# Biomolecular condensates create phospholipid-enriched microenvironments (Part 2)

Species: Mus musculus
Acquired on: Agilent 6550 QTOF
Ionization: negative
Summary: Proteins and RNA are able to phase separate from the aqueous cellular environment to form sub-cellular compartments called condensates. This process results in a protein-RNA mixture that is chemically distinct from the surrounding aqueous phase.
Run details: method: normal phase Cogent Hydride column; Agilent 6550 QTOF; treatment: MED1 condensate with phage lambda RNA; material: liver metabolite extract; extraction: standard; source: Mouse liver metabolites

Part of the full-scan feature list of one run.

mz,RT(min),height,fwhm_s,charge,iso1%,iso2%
331.029,9.27,1.1e4,8,-,-,-
306.001,9.27,1.1e4,10,-,-,-
267.011,9.27,1.1e4,22,-,-,-
408.998,9.27,1.0e4,26,-,-,-
384.994,9.27,1.0e4,6,-,-,-
503.007,9.27,9.2e3,11,-,-,-
191.038,9.27,9.2e3,9,-,-,-
288.997,9.27,8.4e3,14,-,-,-
319.008,9.28,3.9e4,10,1,22,-
290.036,9.28,3.7e4,8,-,-,-
202.073,9.28,2.6e4,7,-,-,-
320.999,9.28,2.0e4,11,-,-,-
270.988,9.28,1.5e4,39,-,-,-
309.000,9.28,1.3e4,39,-,-,-
230.989,9.28,1.3e4,30,-,-,-
550.129,9.28,1.1e4,4,-,-,-
302.010,9.28,7.3e3,5,-,-,-
255.233,9.30,2.9e4,90,-,-,-
229.046,9.30,2.9e4,7,-,-,-
61.988,9.30,2.7e4,63,-,-,-
170.992,9.30,2.2e4,47,-,-,-
212.059,9.30,1.7e4,7,-,-,-
373.009,9.30,1.5e4,33,-,-,-
376.991,9.30,1.3e4,27,-,-,-
418.076,9.30,1.2e4,30,-,-,-
668.192,9.30,1.2e4,5,-,-,-
158.939,9.30,1.1e4,26,-,-,-
289.268,9.30,1.0e4,7,-,-,-
403.003,9.30,1.0e4,12,-,-,-
171.139,9.30,9.8e3,22,-,-,-
199.171,9.30,7.1e3,8,-,-,-
185.057,9.31,1.2e4,13,-,-,-
113.926,9.31,1.2e4,20,-,-,-
114.934,9.31,9.3e3,14,-,-,-
204.995,9.31,7.8e3,7,-,-,-
97.960,9.33,2.4e4,36,-,-,-
180.990,9.33,1.3e4,38,-,-,-
165.020,9.33,1.2e4,25,-,-,-
566.916,9.33,1.1e4,5,-,-,-
980.020,9.33,9.8e3,16,-,-,-
307.002,9.33,8.7e3,14,-,-,-
204.016,9.33,8.5e3,6,-,-,-
387.002,9.33,7.8e3,11,-,-,-
252.998,9.35,2.1e4,45,-,-,-
294.986,9.35,1.5e4,28,-,-,-
564.919,9.35,1.5e4,5,-,-,-
259.002,9.35,1.2e4,31,-,-,-
647.078,9.35,1.2e4,7,-,-,-
374.987,9.35,1.2e4,5,-,-,-
430.836,9.35,1.1e4,11,-,-,-
473.021,9.35,1.0e4,14,-,-,-
371.868,9.35,1.0e4,12,-,-,-
392.952,9.35,1.0e4,5,-,-,-
141.017,9.35,9.7e3,19,-,-,-
372.867,9.35,8.8e3,9,-,-,-
282.018,9.35,8.3e3,12,-,-,-
208.934,9.35,8.0e3,9,-,-,-
325.185,9.35,7.9e3,11,-,-,-
351.105,9.37,2.5e4,9,-,-,-
175.995,9.37,1.9e4,15,-,-,-
176.998,9.37,1.8e4,31,-,-,-
822.131,9.37,1.5e4,7,-,-,-
210.005,9.37,1.2e4,10,-,-,-
707.010,9.37,8.8e3,7,-,-,-
156.999,9.38,1.8e4,34,-,-,-
467.027,9.40,4.0e4,37,-,-,-
566.094,9.40,3.3e4,13,-,-,-
645.084,9.40,1.8e4,15,-,-,-
266.931,9.40,1.6e4,29,-,-,-
431.009,9.40,1.2e4,25,-,-,-
469.021,9.40,1.2e4,10,-,-,-
337.034,9.40,1.1e4,17,-,-,-
254.996,9.40,8.5e3,12,-,-,-
423.008,9.40,8.1e3,18,-,-,-
147.030,9.40,8.0e3,6,-,-,-
308.099,9.41,4.2e4,16,-,-,-
276.994,9.41,1.8e4,41,-,-,-
703.010,9.41,1.5e4,10,-,-,-
705.008,9.41,1.0e4,7,-,-,-
318.006,9.41,9.3e3,7,-,-,-
284.942,9.41,8.3e3,10,-,-,-
449.017,9.43,3.3e4,38,1,26,31
156.928,9.43,2.4e4,36,-,-,-
330.894,9.43,1.8e4,29,-,-,-
320.992,9.43,1.1e4,16,-,-,-
568.047,9.43,1.0e4,7,-,-,-
610.075,9.45,1.7e4,14,-,-,-
269.249,9.45,7.5e3,8,-,-,-
254.913,9.46,3.3e4,30,-,-,-
253.915,9.46,2.8e4,31,-,-,-
699.010,9.46,2.6e4,11,1,33,68
272.054,9.46,1.4e4,5,-,-,-
1045.022,9.46,1.3e4,6,-,-,-
643.088,9.46,1.1e4,6,-,-,-
1043.026,9.46,1.1e4,5,-,-,-
157.124,9.46,1.0e4,16,-,-,-
259.130,9.48,1.5e4,7,-,-,-
732.974,9.48,1.4e4,11,-,-,-
426.989,9.48,1.0e4,11,-,-,-
612.065,9.48,8.5e3,5,-,-,-
523.002,9.48,8.3e3,8,-,-,-
304.060,9.50,2.4e4,8,-,-,-
717.001,9.50,1.5e4,11,-,-,-
285.003,9.50,1.1e4,29,-,-,-
370.985,9.51,2.0e4,16,-,-,-
607.132,9.51,1.7e4,27,-,-,-
604.065,9.51,1.6e4,30,-,-,-
196.904,9.51,1.5e4,31,-,-,-
661.065,9.51,1.2e4,14,-,-,-
424.989,9.51,1.2e4,10,-,-,-
718.999,9.51,1.0e4,9,-,-,-
146.989,9.51,9.5e3,23,-,-,-
368.991,9.53,4.0e4,16,-,-,-
173.958,9.53,3.1e4,30,-,-,-
337.042,9.53,1.5e4,12,-,-,-
136.992,9.53,1.3e4,30,-,-,-
734.972,9.53,1.2e4,10,-,-,-
344.998,9.55,3.8e4,27,-,-,-
542.951,9.55,3.8e4,13,-,-,-
338.008,9.55,2.0e4,22,-,-,-
632.085,9.55,1.9e4,21,-,-,-
302.008,9.55,1.2e4,15,-,-,-
94.981,9.56,3.1e4,101,-,-,-
544.949,9.56,2.1e4,13,-,-,-
252.015,9.56,1.7e4,42,-,-,-
234.994,9.56,1.7e4,39,-,-,-
275.052,9.56,1.4e4,14,-,-,-
447.028,9.56,1.3e4,24,-,-,-
215.060,9.56,1.2e4,4,-,-,-
435.083,9.56,1.2e4,30,-,-,-
562.919,9.56,1.1e4,6,-,-,-
312.900,9.58,4.5e4,32,-,-,-
235.046,9.58,3.1e4,9,-,-,-
331.072,9.58,3.0e4,7,-,-,-
306.962,9.58,2.3e4,41,-,-,-
330.094,9.58,1.8e4,7,-,-,-
306.908,9.58,1.7e4,30,-,-,-
272.925,9.58,1.3e4,27,-,-,-
131.042,9.58,1.3e4,8,-,-,-
235.923,9.58,1.3e4,31,-,-,-
154.949,9.60,4.6e4,58,-,-,-
186.975,9.60,4.4e4,59,-,-,-
283.264,9.60,3.3e4,92,-,-,-
247.941,9.60,2.8e4,43,-,-,-
247.058,9.60,2.0e4,12,-,-,-
258.922,9.60,1.9e4,12,-,-,-
352.053,9.60,1.9e4,24,-,-,-
335.902,9.60,1.6e4,8,-,-,-
202.946,9.60,1.5e4,30,-,-,-
272.884,9.60,1.2e4,27,-,-,-
202.998,9.60,1.2e4,32,-,-,-
413.019,9.60,1.1e4,9,-,-,-
350.915,9.61,3.4e4,12,-,-,-
243.088,9.61,2.5e4,6,-,-,-
430.835,9.61,2.3e4,9,-,-,-
117.928,9.61,2.2e4,41,-,-,-
293.177,9.61,1.9e4,31,-,-,-
473.024,9.61,1.3e4,12,-,-,-
396.866,9.61,1.2e4,4,-,-,-
331.022,9.61,1.2e4,11,-,-,-
352.859,9.63,2.0e4,10,-,-,-
176.057,9.63,2.0e4,14,-,-,-
260.957,9.63,1.7e4,40,-,-,-
289.269,9.63,1.4e4,7,-,-,-
119.035,9.63,1.4e4,38,-,-,-
474.842,9.63,1.4e4,4,-,-,-
324.918,9.63,1.3e4,27,-,-,-
195.051,9.63,1.2e4,27,-,-,-
412.826,9.63,1.0e4,5,-,-,-
169.018,9.65,3.9e4,120,-,-,-
157.062,9.65,3.1e4,9,-,-,-
353.076,9.65,1.7e4,4,-,-,-
208.935,9.65,1.3e4,6,-,-,-
294.991,9.65,1.3e4,8,-,-,-
370.000,9.65,1.3e4,18,-,-,-
365.065,9.73,4.6e4,12,-,-,-
303.188,9.73,3.1e4,11,-,-,-
407.018,9.73,2.0e4,5,-,-,-
274.077,9.74,2.3e4,12,-,-,-
205.035,9.78,3.1e4,7,-,-,-
288.066,9.79,3.8e4,7,-,-,-
156.004,9.83,1.9e4,5,-,-,-
961.170,9.83,1.6e4,5,-,-,-
410.047,9.83,1.5e4,4,-,-,-
651.115,9.85,4.6e4,11,-,-,-
635.142,9.85,3.9e4,11,-,-,-
170.992,9.85,1.7e4,8,-,-,-
328.058,9.86,2.8e4,8,-,-,-
322.035,9.86,1.6e4,4,-,-,-
171.074,9.86,1.5e4,4,-,-,-
294.993,9.88,4.0e4,6,-,-,-
341.003,9.88,3.3e4,14,-,-,-
173.006,9.88,3.1e4,5,-,-,-
293.892,9.88,2.8e4,5,-,-,-
339.048,9.88,2.1e4,5,-,-,-
250.989,9.88,2.0e4,4,-,-,-
194.990,9.88,1.9e4,7,-,-,-
252.997,9.88,1.8e4,5,-,-,-
348.007,9.88,1.8e4,6,-,-,-
247.941,9.88,1.8e4,4,-,-,-
